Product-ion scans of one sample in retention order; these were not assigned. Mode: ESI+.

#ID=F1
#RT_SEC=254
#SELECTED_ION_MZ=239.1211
m/z & int \\
99.085 & 1 \\
105.033 & 4 \\
117.090 & 7 \\
118.092 & 1 \\
123.051 & 1 \\
151.041 & 1 \\
153.124 & 1 \\
163.075 & 20 \\
164.076 & 5 \\
171.089 & 1 \\
193.091 & 3 \\
194.089 & 1 \\
195.108 & 1 \\
221.149 & 1 \\
239.124 & 100 \\

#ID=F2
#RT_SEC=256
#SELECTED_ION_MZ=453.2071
m/z & int \\
99.050 & 6 \\
107.085 & 6 \\
109.068 & 7 \\
121.104 & 10 \\
127.034 & 7 \\
155.068 & 6 \\
174.135 & 6 \\
183.062 & 8 \\
239.115 & 6 \\
245.038 & 9 \\
299.094 & 6 \\
299.189 & 6 \\
311.165 & 5 \\
367.184 & 6 \\
388.174 & 8 \\
397.262 & 6 \\
433.215 & 9 \\
434.214 & 6 \\
435.246 & 8 \\
437.262 & 6 \\
451.266 & 54 \\
453.209 & 100 \\

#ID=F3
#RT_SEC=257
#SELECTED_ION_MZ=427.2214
m/z & int \\
125.097 & 25 \\
169.123 & 32 \\
187.102 & 20 \\
193.164 & 20 \\
203.092 & 22 \\
207.094 & 21 \\
208.062 & 24 \\
211.092 & 100 \\
213.106 & 19 \\
217.141 & 26 \\
239.125 & 38 \\
241.139 & 23 \\
245.131 & 37 \\
267.117 & 51 \\
293.171 & 20 \\
295.158 & 20 \\
357.053 & 20 \\
375.211 & 22 \\
424.249 & 20 \\
425.211 & 47 \\
425.258 & 48 \\
425.294 & 21 \\

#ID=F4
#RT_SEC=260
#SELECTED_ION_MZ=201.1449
m/z & int \\
95.083 & 9 \\
121.902 & 2 \\
127.117 & 6 \\
136.986 & 10 \\
165.111 & 7 \\
177.955 & 8 \\
183.134 & 8 \\
201.148 & 100 \\

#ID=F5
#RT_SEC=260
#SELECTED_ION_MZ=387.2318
m/z & int \\
97.101 & 12 \\
107.081 & 15 \\
121.067 & 9 \\
127.109 & 8 \\
137.097 & 9 \\
143.115 & 10 \\
153.092 & 13 \\
155.107 & 8 \\
171.104 & 21 \\
172.048 & 9 \\
173.094 & 9 \\
183.102 & 10 \\
207.102 & 10 \\
215.051 & 9 \\
235.054 & 8 \\
293.214 & 16 \\
315.204 & 10 \\
325.104 & 10 \\
352.252 & 9 \\
353.235 & 15 \\
369.235 & 14 \\
387.229 & 100 \\

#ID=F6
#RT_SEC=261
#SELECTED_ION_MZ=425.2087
m/z & int \\
97.862 & 37 \\
178.129 & 41 \\
181.085 & 66 \\
183.102 & 57 \\
189.128 & 52 \\
191.180 & 33 \\
195.078 & 34 \\
196.069 & 35 \\
217.098 & 35 \\
239.126 & 99 \\
241.073 & 41 \\
265.181 & 46 \\
275.131 & 43 \\
293.087 & 36 \\
342.229 & 34 \\
363.195 & 38 \\
370.267 & 36 \\
379.187 & 36 \\
409.246 & 37 \\
411.178 & 39 \\
416.144 & 34 \\
423.238 & 100 \\

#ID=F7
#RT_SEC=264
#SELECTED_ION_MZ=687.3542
m/z & int \\
209.052 & 4 \\
227.055 & 10 \\
245.068 & 6 \\
255.090 & 23 \\
263.082 & 5 \\
273.101 & 28 \\
291.111 & 24 \\
301.093 & 5 \\
471.224 & 100 \\
472.225 & 29 \\
473.204 & 5 \\
473.225 & 5 \\

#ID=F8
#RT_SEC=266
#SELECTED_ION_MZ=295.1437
m/z & int \\
107.084 & 72 \\
109.104 & 100 \\
111.080 & 72 \\
127.077 & 100 \\
141.088 & 72 \\
147.118 & 67 \\
159.114 & 85 \\
171.121 & 86 \\
192.135 & 62 \\
193.158 & 69 \\
219.171 & 58 \\
223.127 & 67 \\
227.059 & 69 \\
233.158 & 69 \\
249.126 & 63 \\
253.065 & 72 \\
265.079 & 76 \\
267.168 & 74 \\
273.111 & 51 \\
277.146 & 86 \\
293.125 & 62 \\
293.163 & 76 \\

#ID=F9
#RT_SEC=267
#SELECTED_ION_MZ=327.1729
m/z & int \\
83.005 & 13 \\
107.087 & 12 \\
123.116 & 11 \\
125.056 & 17 \\
133.105 & 10 \\
151.105 & 15 \\
155.142 & 12 \\
173.122 & 12 \\
183.142 & 11 \\
189.121 & 11 \\
197.149 & 11 \\
217.195 & 11 \\
265.220 & 11 \\
273.174 & 10 \\
285.276 & 12 \\
291.195 & 16 \\
309.211 & 20 \\
311.178 & 15 \\
325.154 & 14 \\
325.173 & 11 \\
325.274 & 12 \\
327.174 & 100 \\

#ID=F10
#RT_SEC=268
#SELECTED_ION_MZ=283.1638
m/z & int \\
107.050 & 100 \\
108.050 & 5 \\
133.067 & 10 \\
135.086 & 4 \\
139.110 & 4 \\
147.082 & 8 \\
167.045 & 4 \\
189.127 & 36 \\
191.135 & 4 \\
221.116 & 4 \\
226.214 & 5 \\
237.194 & 5 \\
239.127 & 5 \\
264.184 & 5 \\
265.078 & 6 \\
265.151 & 9 \\
267.155 & 5 \\
281.135 & 20 \\
281.173 & 13 \\

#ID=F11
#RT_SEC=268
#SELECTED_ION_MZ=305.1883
m/z & int \\
93.068 & 13 \\
121.099 & 19 \\
125.097 & 16 \\
131.085 & 12 \\
139.111 & 30 \\
185.161 & 11 \\
186.158 & 15 \\
187.146 & 11 \\
207.136 & 12 \\
221.096 & 15 \\
231.148 & 16 \\
231.160 & 22 \\
241.136 & 10 \\
244.174 & 15 \\
245.048 & 12 \\
247.072 & 11 \\
251.094 & 15 \\
251.198 & 37 \\
257.159 & 11 \\
269.214 & 13 \\
287.187 & 100 \\
289.225 & 10 \\

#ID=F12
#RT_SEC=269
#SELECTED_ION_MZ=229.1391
m/z & int \\
93.065 & 82 \\
103.072 & 26 \\
109.101 & 63 \\
137.093 & 51 \\
145.065 & 41 \\
155.111 & 100 \\
160.987 & 59 \\
163.937 & 60 \\
173.123 & 41 \\
187.122 & 51 \\
187.920 & 54 \\
193.122 & 71 \\
193.171 & 69 \\
210.179 & 44 \\
211.111 & 40 \\
211.153 & 51 \\

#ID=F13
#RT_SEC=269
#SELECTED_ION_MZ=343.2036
m/z & int \\
119.042 & 38 \\
126.099 & 57 \\
135.111 & 42 \\
142.127 & 48 \\
153.096 & 44 \\
155.107 & 48 \\
163.073 & 100 \\
166.086 & 42 \\
173.111 & 41 \\
212.089 & 44 \\
225.105 & 64 \\
263.200 & 77 \\
271.070 & 37 \\
271.142 & 50 \\
281.115 & 49 \\
289.182 & 37 \\
299.150 & 39 \\
307.194 & 66 \\
323.117 & 43 \\
332.226 & 42 \\
341.230 & 42 \\
341.264 & 51 \\

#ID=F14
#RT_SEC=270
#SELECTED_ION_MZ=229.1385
m/z & int \\
95.081 & 20 \\
97.100 & 29 \\
105.075 & 23 \\
109.092 & 22 \\
143.065 & 21 \\
155.107 & 18 \\
169.092 & 16 \\
173.119 & 42 \\
175.118 & 18 \\
175.143 & 24 \\
176.119 & 8 \\
177.160 & 21 \\
193.129 & 30 \\
193.150 & 20 \\
194.124 & 18 \\
209.153 & 30 \\
211.137 & 100 \\
211.161 & 35 \\
213.111 & 36 \\
221.110 & 24 \\
221.742 & 8 \\
227.163 & 24 \\

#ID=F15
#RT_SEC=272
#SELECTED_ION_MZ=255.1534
m/z & int \\
107.085 & 15 \\
109.062 & 12 \\
111.077 & 17 \\
135.076 & 19 \\
136.081 & 14 \\
143.098 & 13 \\
163.114 & 35 \\
175.152 & 18 \\
177.127 & 25 \\
179.037 & 13 \\
181.122 & 67 \\
191.106 & 26 \\
195.142 & 26 \\
209.120 & 43 \\
211.133 & 19 \\
224.086 & 20 \\
227.128 & 100 \\
229.071 & 13 \\
229.786 & 12 \\
237.183 & 18 \\
239.127 & 13 \\
255.150 & 52 \\

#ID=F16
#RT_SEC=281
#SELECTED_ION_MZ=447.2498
m/z & int \\
95.083 & 12 \\
96.086 & 10 \\
111.085 & 13 \\
125.097 & 29 \\
139.091 & 11 \\
203.135 & 15 \\
225.044 & 11 \\
227.093 & 25 \\
227.128 & 67 \\
241.145 & 100 \\
242.145 & 16 \\
245.137 & 49 \\
259.154 & 51 \\
260.160 & 14 \\
283.197 & 13 \\
393.077 & 16 \\
409.254 & 12 \\
411.237 & 55 \\
413.239 & 11 \\
427.217 & 15 \\
429.243 & 83 \\
430.253 & 37 \\

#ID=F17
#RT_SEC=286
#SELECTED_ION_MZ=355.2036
m/z & int \\
97.097 & 26 \\
99.078 & 19 \\
107.079 & 18 \\
123.116 & 20 \\
167.104 & 100 \\
168.113 & 27 \\
189.111 & 31 \\
201.127 & 20 \\
239.088 & 17 \\
239.131 & 18 \\
246.189 & 19 \\
264.074 & 21 \\
275.202 & 23 \\
282.989 & 16 \\
293.119 & 18 \\
295.053 & 16 \\
305.134 & 17 \\
310.208 & 18 \\
337.200 & 47 \\
353.157 & 31 \\
353.193 & 29 \\
353.227 & 89 \\

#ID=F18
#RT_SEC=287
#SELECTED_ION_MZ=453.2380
m/z & int \\
100.047 & 30 \\
101.059 & 28 \\
123.082 & 30 \\
169.142 & 28 \\
201.129 & 31 \\
211.093 & 46 \\
211.142 & 32 \\
223.091 & 44 \\
225.107 & 38 \\
227.129 & 57 \\
231.131 & 36 \\
239.125 & 58 \\
245.117 & 30 \\
259.155 & 27 \\
263.130 & 28 \\
265.140 & 54 \\
267.118 & 55 \\
293.167 & 27 \\
416.247 & 31 \\
433.225 & 30 \\
451.250 & 88 \\
451.275 & 100 \\

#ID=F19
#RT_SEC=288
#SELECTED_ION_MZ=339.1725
m/z & int \\
95.085 & 4 \\
97.063 & 5 \\
111.084 & 5 \\
127.116 & 4 \\
141.168 & 4 \\
145.099 & 4 \\
171.094 & 4 \\
181.045 & 5 \\
181.159 & 5 \\
190.089 & 6 \\
193.041 & 4 \\
195.102 & 5 \\
221.113 & 6 \\
241.140 & 5 \\
247.167 & 5 \\
263.160 & 5 \\
265.137 & 8 \\
284.208 & 4 \\
291.156 & 9 \\
293.134 & 16 \\
337.202 & 42 \\
339.176 & 100 \\

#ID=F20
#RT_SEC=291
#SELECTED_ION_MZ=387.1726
m/z & int \\
93.069 & 8 \\
105.069 & 100 \\
115.076 & 7 \\
121.061 & 21 \\
121.098 & 6 \\
122.065 & 11 \\
143.129 & 7 \\
160.988 & 7 \\
193.125 & 7 \\
211.088 & 7 \\
218.156 & 7 \\
221.091 & 10 \\
232.082 & 6 \\
251.203 & 9 \\
253.029 & 7 \\
267.121 & 9 \\
294.218 & 7 \\
309.206 & 7 \\
315.215 & 8 \\
325.161 & 8 \\
333.202 & 7 \\
351.235 & 9 \\

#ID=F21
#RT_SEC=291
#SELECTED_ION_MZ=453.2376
m/z & int \\
165.087 & 44 \\
171.103 & 36 \\
175.112 & 63 \\
221.145 & 31 \\
225.119 & 41 \\
227.118 & 60 \\
237.113 & 34 \\
237.132 & 33 \\
243.729 & 31 \\
244.124 & 32 \\
279.204 & 42 \\
309.202 & 38 \\
313.198 & 30 \\
337.681 & 33 \\
355.232 & 39 \\
435.234 & 59 \\
435.320 & 34 \\
437.259 & 42 \\
450.298 & 32 \\
451.228 & 100 \\
451.276 & 80 \\
451.294 & 80 \\

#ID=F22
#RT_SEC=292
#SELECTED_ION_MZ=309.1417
m/z & int \\
81.021 & 8 \\
89.022 & 12 \\
95.054 & 12 \\
133.069 & 13 \\
157.070 & 10 \\
163.068 & 11 \\
177.124 & 10 \\
185.076 & 10 \\
208.093 & 15 \\
215.078 & 9 \\
223.161 & 9 \\
231.194 & 10 \\
235.071 & 15 \\
247.126 & 9 \\
252.069 & 12 \\
275.169 & 10 \\
277.130 & 9 \\
289.186 & 8 \\
290.178 & 13 \\
291.202 & 23 \\
292.206 & 11 \\
309.145 & 100 \\

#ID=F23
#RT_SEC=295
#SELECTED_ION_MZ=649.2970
m/z & int \\
127.075 & 1 \\
155.069 & 20 \\
156.072 & 3 \\
173.080 & 17 \\
174.085 & 5 \\
189.114 & 2 \\
199.096 & 3 \\
207.098 & 2 \\
217.107 & 31 \\
218.116 & 3 \\
261.132 & 4 \\
345.150 & 3 \\
371.164 & 3 \\
389.181 & 7 \\
390.175 & 1 \\
433.209 & 6 \\
434.216 & 2 \\
605.285 & 3 \\
649.305 & 100 \\

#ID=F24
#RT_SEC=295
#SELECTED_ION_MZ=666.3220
m/z & int \\
155.070 & 39 \\
156.075 & 6 \\
173.081 & 11 \\
217.108 & 20 \\
228.128 & 6 \\
327.144 & 4 \\
336.232 & 5 \\
389.178 & 8 \\
433.205 & 10 \\
561.252 & 4 \\
605.288 & 12 \\
645.354 & 5 \\
649.242 & 6 \\
649.309 & 100 \\
650.313 & 25 \\
651.313 & 5 \\
663.329 & 4 \\
663.371 & 5 \\
664.418 & 5 \\

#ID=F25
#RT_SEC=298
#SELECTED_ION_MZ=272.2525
m/z & int \\
107.078 & 5 \\
224.236 & 4 \\
254.248 & 100 \\
255.250 & 28 \\

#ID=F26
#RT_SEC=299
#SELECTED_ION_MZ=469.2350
m/z & int \\
99.043 & 5 \\
111.041 & 4 \\
175.108 & 5 \\
177.129 & 5 \\
207.143 & 8 \\
211.095 & 4 \\
236.131 & 4 \\
259.161 & 8 \\
262.083 & 6 \\
279.082 & 4 \\
281.130 & 9 \\
296.192 & 4 \\
389.186 & 4 \\
399.207 & 5 \\
407.246 & 4 \\
422.208 & 4 \\
449.234 & 6 \\
451.293 & 5 \\
453.329 & 6 \\
467.164 & 4 \\
467.279 & 7 \\
469.238 & 100 \\

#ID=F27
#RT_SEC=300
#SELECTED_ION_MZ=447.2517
m/z & int \\
125.094 & 20 \\
165.030 & 10 \\
175.097 & 10 \\
189.088 & 14 \\
189.112 & 14 \\
203.128 & 11 \\
205.120 & 12 \\
213.112 & 55 \\
217.140 & 15 \\
227.129 & 47 \\
228.129 & 10 \\
231.122 & 40 \\
241.145 & 10 \\
245.137 & 66 \\
247.154 & 11 \\
253.071 & 11 \\
259.153 & 23 \\
260.160 & 10 \\
273.168 & 37 \\
383.208 & 21 \\
429.246 & 100 \\
430.241 & 12 \\

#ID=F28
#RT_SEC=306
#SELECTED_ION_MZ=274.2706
m/z & int \\
95.076 & 6 \\
99.040 & 2 \\
135.087 & 5 \\
157.099 & 4 \\
185.102 & 5 \\
197.128 & 6 \\
200.159 & 6 \\
205.199 & 6 \\
215.128 & 3 \\
235.049 & 5 \\
236.170 & 6 \\
238.248 & 5 \\
239.233 & 4 \\
255.161 & 5 \\
256.267 & 36 \\
257.261 & 9 \\
274.272 & 100 \\

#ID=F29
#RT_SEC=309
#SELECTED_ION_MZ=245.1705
m/z & int \\
93.071 & 8 \\
95.088 & 10 \\
114.056 & 13 \\
125.089 & 11 \\
127.076 & 8 \\
135.119 & 9 \\
143.073 & 10 \\
143.109 & 7 \\
145.098 & 8 \\
153.126 & 13 \\
171.106 & 4 \\
181.131 & 7 \\
209.155 & 8 \\
211.138 & 10 \\
217.143 & 16 \\
245.173 & 100 \\

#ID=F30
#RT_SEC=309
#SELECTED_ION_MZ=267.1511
m/z & int \\
85.059 & 57 \\
139.072 & 92 \\
141.111 & 63 \\
159.093 & 78 \\
167.116 & 94 \\
187.116 & 67 \\
189.095 & 61 \\
195.113 & 69 \\
203.087 & 67 \\
209.115 & 61 \\
209.183 & 61 \\
211.209 & 90 \\
220.125 & 31 \\
227.105 & 25 \\
249.139 & 83 \\
249.173 & 68 \\
249.221 & 100 \\
251.119 & 40 \\
251.201 & 87 \\

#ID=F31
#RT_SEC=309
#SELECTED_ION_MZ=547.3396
m/z & int \\
111.085 & 15 \\
125.096 & 17 \\
151.073 & 14 \\
171.106 & 31 \\
189.124 & 16 \\
227.123 & 27 \\
245.143 & 23 \\
286.202 & 16 \\
359.242 & 43 \\
369.232 & 21 \\
371.253 & 26 \\
387.238 & 100 \\
388.246 & 27 \\
399.245 & 14 \\
511.314 & 22 \\
511.345 & 15 \\
512.331 & 13 \\
529.302 & 25 \\
529.341 & 48 \\
530.342 & 16 \\
545.261 & 24 \\
545.309 & 29 \\

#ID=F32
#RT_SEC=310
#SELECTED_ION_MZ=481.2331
m/z & int \\
95.051 & 42 \\
99.046 & 45 \\
125.095 & 43 \\
167.072 & 31 \\
183.097 & 31 \\
202.078 & 32 \\
209.164 & 30 \\
213.108 & 43 \\
223.090 & 34 \\
239.130 & 31 \\
245.076 & 35 \\
261.114 & 37 \\
273.150 & 73 \\
277.211 & 45 \\
291.217 & 40 \\
295.225 & 41 \\
322.194 & 39 \\
351.207 & 33 \\
447.299 & 39 \\
478.340 & 30 \\
479.254 & 61 \\
479.322 & 100 \\

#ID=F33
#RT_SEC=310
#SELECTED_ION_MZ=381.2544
m/z & int \\
89.050 & 5 \\
121.103 & 4 \\
137.059 & 3 \\
163.070 & 4 \\
183.113 & 3 \\
187.077 & 3 \\
199.132 & 4 \\
227.167 & 3 \\
241.153 & 3 \\
247.146 & 3 \\
251.134 & 3 \\
257.109 & 3 \\
278.151 & 3 \\
319.228 & 4 \\
335.280 & 3 \\
337.242 & 4 \\
363.206 & 3 \\
363.253 & 3 \\
365.267 & 4 \\
379.216 & 7 \\
379.248 & 11 \\
381.258 & 100 \\

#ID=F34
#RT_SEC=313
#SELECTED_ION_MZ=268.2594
m/z & int \\
81.068 & 41 \\
109.026 & 49 \\
112.105 & 34 \\
113.096 & 35 \\
139.076 & 66 \\
185.119 & 38 \\
197.075 & 30 \\
197.189 & 28 \\
198.195 & 43 \\
209.114 & 48 \\
238.253 & 92 \\
239.262 & 25 \\
249.148 & 99 \\
250.219 & 24 \\
250.252 & 100 \\

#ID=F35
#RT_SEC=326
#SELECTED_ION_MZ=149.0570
m/z & int \\
105.005 & 2 \\
105.035 & 26 \\
106.032 & 1 \\
149.058 & 100 \\

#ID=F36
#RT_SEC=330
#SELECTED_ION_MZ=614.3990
m/z & int \\
252.270 & 12 \\
264.263 & 6 \\
282.279 & 100 \\
283.283 & 17 \\
300.288 & 87 \\
301.290 & 16 \\
337.100 & 4 \\
429.257 & 5 \\
611.301 & 4 \\

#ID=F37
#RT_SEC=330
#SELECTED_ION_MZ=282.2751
m/z & int \\
96.083 & 4 \\
109.100 & 9 \\
113.058 & 4 \\
121.102 & 5 \\
159.095 & 4 \\
165.126 & 4 \\
169.124 & 5 \\
177.117 & 4 \\
179.183 & 6 \\
185.090 & 4 \\
189.167 & 4 \\
208.994 & 5 \\
217.069 & 4 \\
217.117 & 4 \\
235.139 & 4 \\
252.271 & 10 \\
263.123 & 4 \\
263.226 & 4 \\
264.219 & 6 \\
265.143 & 6 \\
265.278 & 5 \\
282.279 & 100 \\

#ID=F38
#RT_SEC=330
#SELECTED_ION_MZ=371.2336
m/z & int \\
111.076 & 19 \\
121.099 & 20 \\
123.044 & 19 \\
125.097 & 19 \\
127.110 & 62 \\
143.112 & 32 \\
149.064 & 28 \\
184.037 & 24 \\
185.134 & 19 \\
187.129 & 20 \\
189.117 & 26 \\
207.097 & 18 \\
209.111 & 17 \\
246.110 & 33 \\
263.152 & 32 \\
310.180 & 21 \\
315.236 & 21 \\
324.292 & 23 \\
335.229 & 22 \\
337.238 & 18 \\
354.300 & 22 \\
371.235 & 100 \\

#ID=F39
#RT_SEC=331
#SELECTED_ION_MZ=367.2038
m/z & int \\
99.076 & 5 \\
103.055 & 6 \\
161.095 & 4 \\
231.144 & 4 \\
237.141 & 5 \\
257.114 & 2 \\
263.122 & 3 \\
292.194 & 3 \\
307.173 & 3 \\
326.179 & 3 \\
328.110 & 4 \\
331.225 & 7 \\
351.251 & 3 \\
365.115 & 4 \\
365.219 & 7 \\
367.206 & 100 \\

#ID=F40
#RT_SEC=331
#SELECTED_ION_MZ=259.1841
m/z & int \\
93.912 & 6 \\
99.081 & 100 \\
121.092 & 16 \\
126.099 & 21 \\
131.107 & 22 \\
141.127 & 20 \\
143.104 & 22 \\
175.083 & 15 \\
177.133 & 12 \\
185.127 & 16 \\
189.112 & 30 \\
190.111 & 13 \\
200.168 & 16 \\
203.065 & 17 \\
211.130 & 17 \\
221.098 & 18 \\
225.202 & 6 \\
239.160 & 10 \\
243.202 & 13 \\
257.258 & 17 \\

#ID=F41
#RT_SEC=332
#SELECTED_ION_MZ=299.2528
m/z & int \\
95.083 & 5 \\
111.113 & 4 \\
227.130 & 8 \\
252.267 & 11 \\
255.166 & 7 \\
264.269 & 9 \\
281.251 & 8 \\
282.278 & 100 \\
283.279 & 9 \\
299.253 & 8 \\

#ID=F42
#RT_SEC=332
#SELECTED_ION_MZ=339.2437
m/z & int \\
91.052 & 5 \\
96.050 & 7 \\
99.081 & 6 \\
137.093 & 6 \\
151.113 & 6 \\
153.087 & 5 \\
161.052 & 6 \\
163.097 & 7 \\
173.116 & 5 \\
187.144 & 6 \\
200.208 & 6 \\
221.114 & 5 \\
228.118 & 5 \\
249.137 & 6 \\
249.216 & 8 \\
279.199 & 5 \\
281.198 & 5 \\
293.217 & 10 \\
321.240 & 9 \\
337.104 & 100 \\
337.238 & 16 \\
339.249 & 89 \\

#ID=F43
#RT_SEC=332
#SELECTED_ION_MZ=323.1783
m/z & int \\
95.050 & 11 \\
125.090 & 6 \\
135.084 & 6 \\
141.091 & 8 \\
151.109 & 9 \\
155.096 & 7 \\
159.121 & 8 \\
165.128 & 5 \\
167.063 & 6 \\
193.154 & 9 \\
233.187 & 7 \\
263.083 & 9 \\
277.147 & 6 \\
278.225 & 6 \\
281.171 & 9 \\
289.177 & 5 \\
299.055 & 5 \\
305.179 & 4 \\
305.215 & 10 \\
321.155 & 8 \\
321.237 & 6 \\
323.183 & 100 \\

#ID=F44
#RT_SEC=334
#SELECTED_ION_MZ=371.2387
m/z & int \\
125.093 & 7 \\
127.097 & 4 \\
141.055 & 3 \\
157.082 & 7 \\
177.163 & 4 \\
185.116 & 3 \\
189.114 & 11 \\
223.140 & 5 \\
227.125 & 6 \\
251.210 & 4 \\
257.167 & 3 \\
273.178 & 4 \\
291.196 & 6 \\
307.196 & 7 \\
311.049 & 5 \\
327.254 & 4 \\
330.207 & 3 \\
339.275 & 4 \\
369.213 & 6 \\
369.254 & 6 \\
369.305 & 4 \\
371.242 & 100 \\

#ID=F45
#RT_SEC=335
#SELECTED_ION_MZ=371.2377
m/z & int \\
85.016 & 3 \\
97.104 & 5 \\
123.075 & 4 \\
125.097 & 4 \\
127.083 & 3 \\
127.110 & 4 \\
137.098 & 4 \\
157.082 & 4 \\
171.103 & 12 \\
173.138 & 5 \\
174.094 & 4 \\
189.115 & 9 \\
201.059 & 4 \\
221.137 & 3 \\
229.138 & 4 \\
291.196 & 4 \\
313.215 & 3 \\
333.211 & 6 \\
337.257 & 3 \\
369.224 & 3 \\
369.258 & 5 \\
371.242 & 100 \\

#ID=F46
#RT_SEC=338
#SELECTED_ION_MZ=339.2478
m/z & int \\
117.074 & 5 \\
119.084 & 6 \\
139.109 & 8 \\
181.125 & 6 \\
198.140 & 10 \\
204.130 & 5 \\
217.120 & 8 \\
226.156 & 4 \\
231.206 & 6 \\
237.053 & 5 \\
277.215 & 6 \\
279.202 & 5 \\
295.163 & 6 \\
295.240 & 6 \\
319.215 & 4 \\
321.179 & 4 \\
322.243 & 4 \\
324.671 & 4 \\
329.161 & 6 \\
337.110 & 32 \\
337.249 & 12 \\
339.251 & 100 \\

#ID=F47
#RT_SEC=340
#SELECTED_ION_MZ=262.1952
m/z & int \\
93.068 & 10 \\
125.095 & 8 \\
153.076 & 11 \\
154.064 & 13 \\
155.101 & 11 \\
171.139 & 11 \\
199.124 & 16 \\
203.104 & 10 \\
205.068 & 11 \\
217.145 & 100 \\
218.152 & 5 \\
244.180 & 12 \\
245.137 & 20 \\
245.175 & 38 \\
245.996 & 8 \\
246.180 & 8 \\

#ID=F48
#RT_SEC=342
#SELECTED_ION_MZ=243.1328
m/z & int \\
125.094 & 62 \\
136.117 & 29 \\
151.050 & 32 \\
196.111 & 41 \\
197.118 & 26 \\
215.091 & 58 \\
217.142 & 100 \\
217.265 & 19 \\
217.839 & 11 \\
225.182 & 27 \\
226.169 & 8 \\
241.037 & 22 \\
241.145 & 26 \\

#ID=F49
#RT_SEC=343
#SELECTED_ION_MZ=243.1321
m/z & int \\
153.091 & 19 \\
155.111 & 9 \\
171.115 & 8 \\
173.123 & 11 \\
183.176 & 9 \\
188.130 & 9 \\
217.088 & 15 \\
217.146 & 10 \\
224.204 & 8 \\
226.182 & 8 \\
235.083 & 17 \\
243.133 & 100 \\

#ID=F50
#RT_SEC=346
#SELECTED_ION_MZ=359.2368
m/z & int \\
97.099 & 6 \\
125.065 & 6 \\
125.095 & 33 \\
141.134 & 6 \\
171.103 & 9 \\
171.133 & 8 \\
172.143 & 8 \\
181.121 & 6 \\
189.066 & 7 \\
189.111 & 21 \\
189.153 & 9 \\
199.129 & 17 \\
200.121 & 8 \\
217.145 & 100 \\
218.145 & 7 \\
279.231 & 9 \\
323.216 & 6 \\
325.276 & 6 \\
339.245 & 7 \\
341.238 & 7 \\
343.236 & 7 \\
357.262 & 8 \\

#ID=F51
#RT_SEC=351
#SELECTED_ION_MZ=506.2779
m/z & int \\
95.084 & 10 \\
104.107 & 10 \\
123.121 & 7 \\
134.106 & 7 \\
168.109 & 8 \\
184.069 & 7 \\
190.129 & 7 \\
209.075 & 7 \\
230.120 & 7 \\
244.055 & 9 \\
253.113 & 9 \\
275.154 & 8 \\
334.246 & 9 \\
338.278 & 7 \\
365.221 & 10 \\
365.269 & 100 \\
366.173 & 7 \\
366.269 & 28 \\
425.296 & 7 \\
469.308 & 8 \\
504.331 & 9 \\
506.285 & 41 \\

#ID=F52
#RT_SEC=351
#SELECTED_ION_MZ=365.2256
m/z & int \\
131.083 & 7 \\
142.085 & 5 \\
171.096 & 13 \\
209.121 & 5 \\
218.122 & 6 \\
225.157 & 6 \\
237.138 & 5 \\
239.197 & 6 \\
244.130 & 8 \\
246.090 & 6 \\
267.231 & 6 \\
268.227 & 10 \\
271.172 & 6 \\
283.127 & 7 \\
292.241 & 6 \\
305.139 & 5 \\
307.091 & 6 \\
319.149 & 5 \\
327.207 & 5 \\
363.205 & 9 \\
363.244 & 8 \\
365.227 & 100 \\

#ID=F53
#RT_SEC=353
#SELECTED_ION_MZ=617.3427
m/z & int \\
125.096 & 25 \\
171.101 & 41 \\
213.111 & 96 \\
217.144 & 28 \\
227.127 & 96 \\
273.161 & 30 \\
317.215 & 24 \\
383.207 & 49 \\
384.211 & 47 \\
397.215 & 26 \\
401.209 & 80 \\
402.220 & 22 \\
402.383 & 22 \\
415.227 & 29 \\
429.218 & 30 \\
429.251 & 56 \\
443.263 & 71 \\
444.268 & 31 \\
553.303 & 30 \\
599.354 & 100 \\
600.337 & 58 \\
615.425 & 38 \\

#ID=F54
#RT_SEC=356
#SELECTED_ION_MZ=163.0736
m/z & int \\
105.036 & 11 \\
106.033 & 16 \\
163.073 & 100 \\

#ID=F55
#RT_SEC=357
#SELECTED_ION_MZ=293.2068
m/z & int \\
123.079 & 4 \\
128.029 & 2 \\
171.104 & 8 \\
181.103 & 6 \\
218.899 & 2 \\
233.119 & 3 \\
235.201 & 3 \\
247.832 & 3 \\
255.121 & 2 \\
273.172 & 3 \\
275.202 & 4 \\
277.177 & 1 \\
291.200 & 4 \\
293.205 & 100 \\

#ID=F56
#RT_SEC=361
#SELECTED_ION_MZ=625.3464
m/z & int \\
622.028 & 100 \\
623.033 & 33 \\

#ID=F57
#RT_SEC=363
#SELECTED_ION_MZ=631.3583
m/z & int \\
97.098 & 5 \\
171.099 & 37 \\
171.134 & 5 \\
189.109 & 17 \\
199.134 & 10 \\
217.143 & 10 \\
227.128 & 89 \\
228.130 & 15 \\
245.135 & 8 \\
365.129 & 7 \\
397.221 & 43 \\
398.224 & 14 \\
415.231 & 45 \\
416.230 & 8 \\
443.261 & 100 \\
444.268 & 21 \\
567.312 & 8 \\
585.323 & 5 \\
586.329 & 10 \\
613.361 & 42 \\
614.355 & 20 \\
629.360 & 6 \\

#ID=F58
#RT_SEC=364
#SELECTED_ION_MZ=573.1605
m/z & int \\
151.074 & 34 \\
184.076 & 37 \\
185.071 & 31 \\
189.111 & 31 \\
193.118 & 46 \\
195.133 & 36 \\
207.131 & 29 \\
311.285 & 32 \\
325.271 & 40 \\
365.132 & 100 \\
387.181 & 29 \\
414.214 & 32 \\
419.161 & 34 \\
419.235 & 49 \\
451.115 & 29 \\
499.328 & 32 \\
510.258 & 35 \\
512.349 & 30 \\
537.362 & 34 \\
553.343 & 30 \\
555.285 & 35 \\
571.346 & 59 \\

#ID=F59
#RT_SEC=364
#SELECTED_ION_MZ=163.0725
m/z & int \\
105.033 & 51 \\
106.035 & 2 \\
145.051 & 3 \\
163.074 & 100 \\

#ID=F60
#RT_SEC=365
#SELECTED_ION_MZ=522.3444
m/z & int \\
99.044 & 6 \\
104.107 & 21 \\
179.062 & 5 \\
184.073 & 100 \\
185.069 & 11 \\
186.078 & 5 \\
189.120 & 6 \\
197.154 & 7 \\
225.113 & 5 \\
231.130 & 8 \\
247.148 & 6 \\
249.180 & 8 \\
253.110 & 6 \\
259.112 & 8 \\
267.156 & 6 \\
345.255 & 5 \\
365.091 & 6 \\
365.135 & 20 \\
485.309 & 6 \\
504.349 & 9 \\
505.343 & 14 \\
520.332 & 7 \\

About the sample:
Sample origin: Mus musculus
Instrument: maXis
Preparation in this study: Mouse samples and SA113 culture extracts (EtOAc/CHCl3 or MeOH) analysed by LC-MS on a maXis qTOF instrument.
Group: G1
Data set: Staphylococcus aureus SA113 - Mice atopic dermatitis experiments
Repository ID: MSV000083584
